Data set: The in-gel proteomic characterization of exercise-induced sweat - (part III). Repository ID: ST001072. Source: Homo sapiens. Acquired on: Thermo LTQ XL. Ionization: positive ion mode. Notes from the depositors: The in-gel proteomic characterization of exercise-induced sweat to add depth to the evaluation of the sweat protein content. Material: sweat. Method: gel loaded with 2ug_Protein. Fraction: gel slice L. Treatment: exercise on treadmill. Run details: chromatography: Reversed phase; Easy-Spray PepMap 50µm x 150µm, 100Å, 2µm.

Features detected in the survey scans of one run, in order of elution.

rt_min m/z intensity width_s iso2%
8.25 1162.783 1.7e4 269 -
8.25 1076.878 1.6e4 48 -
8.25 1704.683 1.5e4 214 -
8.25 1544.765 1.4e4 47 -
8.25 464.939 1.3e4 63 -
8.25 1771.772 1.1e4 32 -
8.38 1699.734 3.7e4 261 -
8.38 1991.657 3.5e4 214 -
8.38 1219.791 2.5e4 119 -
8.38 1121.806 2.4e4 190 -
8.38 1446.793 1.9e4 214 -
8.38 1008.799 1.9e4 182 -
8.38 833.882 1.8e4 268 -
8.38 1492.721 1.8e4 79 -
8.38 1564.749 1.4e4 119 -
8.38 1852.726 1.2e4 103 -
8.51 1540.791 3.2e4 284 -
8.51 1837.685 2.9e4 222 -
8.51 1810.748 2.6e4 261 -
8.51 1931.687 2.5e4 269 -
8.51 1761.696 1.5e4 71 -
8.51 1182.782 1.5e4 119 -
8.51 1799.675 1.5e4 71 -
8.51 1341.876 1.4e4 143 -
8.51 361.024 1.3e4 190 -
8.51 1724.675 1.2e4 71 -
8.65 1296.763 4.1e4 222 -
8.65 1683.709 3.4e4 143 -
8.65 1490.742 3.2e4 214 -
8.65 1393.762 2.2e4 174 -
8.65 1273.819 2.2e4 246 -
8.65 1104.785 2.1e4 135 -
8.65 1510.716 1.7e4 103 -
8.65 1971.675 1.4e4 71 -
8.65 1260.748 1.2e4 71 -
8.78 1722.692 4.2e4 238 -
8.78 1911.703 1.9e4 253 -
8.78 1897.661 1.9e4 174 -
8.78 737.902 1.7e4 238 -
8.78 1407.796 1.6e4 269 -
